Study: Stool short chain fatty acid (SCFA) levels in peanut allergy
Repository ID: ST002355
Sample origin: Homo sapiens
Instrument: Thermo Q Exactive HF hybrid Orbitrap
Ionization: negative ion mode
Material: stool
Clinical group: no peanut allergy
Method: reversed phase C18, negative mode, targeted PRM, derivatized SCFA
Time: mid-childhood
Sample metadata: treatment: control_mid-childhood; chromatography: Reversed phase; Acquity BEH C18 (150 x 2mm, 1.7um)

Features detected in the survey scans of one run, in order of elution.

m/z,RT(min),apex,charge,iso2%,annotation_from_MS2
213.049,6.95,4.2e4,-,-,
295.079,6.95,3.8e4,-,-,
271.068,6.96,3.7e5,1,-,
306.961,6.96,3.1e4,-,-,
304.963,6.97,4.3e4,-,-,
228.095,6.97,4.8e4,-,-,
316.093,6.99,1.8e5,1,-,
215.009,6.99,3.3e4,-,-,
197.075,7.00,7.5e4,-,-,
215.868,7.05,6.4e4,-,-,
343.121,7.17,4.9e4,-,-,
409.076,7.19,1.2e5,1,-,
377.065,7.19,8.6e4,1,34,
404.084,7.19,3.7e4,-,-,
341.089,7.19,8.1e5,1,1,
387.094,7.19,3.8e4,1,-,
302.054,7.30,6.2e4,-,-,
266.078,7.31,5.7e5,1,1,
234.051,7.31,1.9e5,1,-,
329.142,7.31,1.0e5,1,7,
329.073,7.31,1.1e5,1,-,
299.095,7.32,4.4e4,-,-,
207.836,7.32,5.9e4,-,-,
260.044,7.33,3.0e5,1,-,
306.049,7.33,1.9e5,1,-,
296.020,7.33,4.2e4,-,-,
205.839,7.35,6.3e4,-,-,
362.172,7.36,3.2e4,1,-,
217.865,7.36,3.8e4,-,-,
296.144,7.38,4.3e5,1,-,
359.139,7.38,1.3e5,1,-,
332.120,7.38,7.6e4,1,36,
272.034,7.41,2.6e5,1,6,
293.125,7.42,6.3e4,1,-,
325.097,7.46,9.0e4,1,-,
210.051,7.46,5.5e4,-,-,
321.191,7.47,4.9e4,1,-,
445.122,7.54,3.3e4,-,-,
203.147,7.55,3.2e4,-,-,
220.072,7.64,3.4e4,-,-,
163.896,7.66,3.4e4,-,-,
220.072,7.74,8.2e4,1,-,
265.925,7.79,1.1e5,1,15,
284.071,7.81,1.5e5,1,4,
302.181,7.82,1.0e5,1,-,
315.094,7.82,1.0e5,-,-,
252.098,7.82,9.5e5,1,1,
320.086,7.82,6.2e4,1,-,
288.075,7.83,4.6e4,-,-,
327.127,7.85,7.0e4,1,-,
341.142,7.85,3.6e4,1,-,
201.112,7.87,1.5e5,-,-,
280.093,7.87,1.9e5,1,-,
250.102,7.87,8.0e4,1,-,
296.107,7.87,7.2e4,1,-,
313.098,7.87,4.6e4,-,-,
343.089,7.87,4.2e4,-,-,
173.925,7.88,3.4e4,-,-,
223.094,7.88,3.2e4,-,-,
247.083,7.90,7.1e4,1,-,
293.089,7.90,5.2e4,1,-,
286.083,7.93,1.0e5,1,-,
173.995,7.93,5.0e4,-,-,
332.088,7.93,3.3e4,-,-,
277.046,7.94,1.1e5,1,-,
192.928,7.96,9.3e4,-,-,
343.158,8.00,1.2e5,1,-,
313.111,8.02,8.7e4,-,-,
228.125,8.02,6.0e4,-,-,
351.968,8.03,3.9e4,-,-,
158.977,8.04,2.2e5,-,-,
321.997,8.04,8.7e4,-,-,
327.032,8.04,8.0e4,-,-,
329.027,8.04,3.2e4,-,-,
293.094,8.04,4.1e5,1,-,
438.016,8.04,1.9e5,1,-,
262.081,8.04,9.8e4,-,-,
315.138,8.04,8.1e4,-,-,
323.074,8.04,7.3e4,-,-,
360.000,8.04,6.1e4,-,-,
349.971,8.04,5.1e4,-,-,
307.031,8.04,3.3e4,-,-,
305.033,8.04,3.2e4,-,-,
225.106,8.05,9.0e7,1,1,
261.083,8.05,9.5e6,1,33,
288.102,8.05,1.7e6,1,-,
226.104,8.05,8.7e5,1,6,
451.221,8.05,6.7e5,1,3,
271.112,8.05,5.5e5,1,-,
487.198,8.05,3.9e5,1,35,
339.099,8.05,1.8e5,1,-,
370.029,8.05,1.8e5,1,-,
323.995,8.05,5.9e4,-,-,
355.170,8.05,4.5e4,-,-,
260.077,8.05,4.1e4,-,-,
317.003,8.05,3.4e4,-,-,
323.083,8.06,1.9e5,-,-,
343.042,8.06,5.0e4,-,-,
355.065,8.06,3.3e4,-,-,
224.100,8.07,3.4e5,-,-,
448.202,8.07,3.4e4,-,-,
222.088,8.07,2.6e6,1,-,C10H12N3O3-
258.064,8.07,2.4e5,1,31,
296.144,8.07,9.5e4,-,-,
444.127,8.07,8.3e4,1,-,
311.095,8.07,7.8e4,-,-,
285.084,8.10,7.2e4,-,-,
207.836,8.12,3.9e4,-,-,
229.131,8.13,2.0e5,1,-,
254.060,8.14,1.9e5,1,-,
290.036,8.14,3.6e4,-,-,
225.044,8.14,1.1e5,-,-,
262.081,8.15,8.7e4,-,-,
327.032,8.15,6.8e4,-,-,
288.102,8.16,1.6e6,1,-,
487.198,8.16,3.0e5,-,-,
323.083,8.16,1.8e5,1,-,
370.029,8.16,1.5e5,-,-,
170.943,8.16,1.4e5,-,-,
361.082,8.16,3.3e4,-,-,
226.104,8.16,7.1e5,1,8,
271.112,8.16,5.8e5,1,-,
293.094,8.16,3.9e5,1,-,
339.099,8.16,1.6e5,1,-,
315.138,8.16,6.8e4,-,-,
349.971,8.16,5.6e4,-,-,
355.170,8.16,5.4e4,-,-,
264.077,8.16,3.1e4,-,-,
225.106,8.17,6.9e7,1,1,
261.083,8.17,7.4e6,1,34,
451.221,8.17,5.4e5,1,3,
438.016,8.17,2.2e5,1,-,
360.000,8.17,6.2e4,-,-,
224.212,8.17,3.4e4,-,-,
488.201,8.18,6.3e4,1,52,
351.968,8.18,3.4e4,-,-,
224.100,8.18,2.0e5,-,-,
206.972,8.18,1.3e5,-,-,
489.195,8.18,1.0e5,1,-,
323.074,8.18,6.3e4,-,-,
343.042,8.18,4.4e4,-,-,
448.202,8.18,1.8e5,1,-,
268.093,8.18,1.1e5,1,-,
372.901,8.18,5.1e4,-,-,
264.934,8.18,4.3e4,-,-,
152.045,8.18,3.2e4,-,-,
403.100,8.19,1.6e5,1,-,
170.943,8.19,1.6e5,-,-,
484.179,8.19,1.2e5,1,27,
172.940,8.19,5.7e4,-,-,
434.997,8.19,5.0e4,-,-,
320.065,8.19,4.1e4,-,-,
222.088,8.19,1.8e7,1,1,C10H12N3O3-
258.064,8.19,1.9e6,1,30,C10H13ClN3O3-
223.085,8.19,1.9e5,1,-,
286.087,8.19,6.0e4,-,-,
367.010,8.19,3.9e4,-,-,
290.075,8.20,9.7e4,-,-,
445.183,8.20,3.4e4,-,-,
190.927,8.20,9.2e4,-,-,
166.923,8.20,8.7e4,-,-,
170.943,8.21,1.3e5,-,-,
191.945,8.21,1.2e5,-,-,
336.081,8.21,4.6e4,-,-,
285.083,8.22,4.0e5,-,-,
318.978,8.22,3.7e4,-,-,
194.056,8.22,4.4e4,-,-,
458.142,8.22,1.2e5,1,-,
330.109,8.23,3.1e4,-,-,
255.069,8.27,3.1e5,-,-,
313.111,8.29,5.1e4,1,-,
323.056,8.29,3.7e4,-,-,
228.160,8.29,3.6e4,-,-,
325.094,8.30,6.1e5,1,1,
393.081,8.30,8.2e4,1,-,
256.072,8.30,4.3e4,-,-,
357.137,8.34,1.1e5,-,-,
207.836,8.38,5.3e4,-,-,
316.197,8.38,2.5e5,1,-,
352.174,8.38,4.2e4,1,30,
379.193,8.39,6.7e4,1,-,
315.191,8.39,3.3e4,-,-,
160.975,8.41,3.3e4,-,-,
485.103,8.43,3.1e4,1,-,
417.116,8.43,5.4e5,1,2,
453.092,8.43,3.8e4,1,35,
343.158,8.44,2.7e5,1,5,
411.145,8.44,3.3e4,1,-,
307.141,8.50,7.8e4,1,-,
163.896,8.57,3.5e4,-,-,
205.839,8.57,5.3e4,-,-,
222.051,8.62,9.5e4,1,-,
379.233,8.63,9.7e4,1,-,
456.127,8.64,4.1e4,1,-,
279.084,8.64,6.5e4,-,-,
211.097,8.65,3.1e5,1,-,
450.101,8.65,1.3e5,1,-,
387.105,8.65,1.5e6,1,2,
310.159,8.65,2.4e5,1,-,
423.082,8.65,1.2e5,1,34,
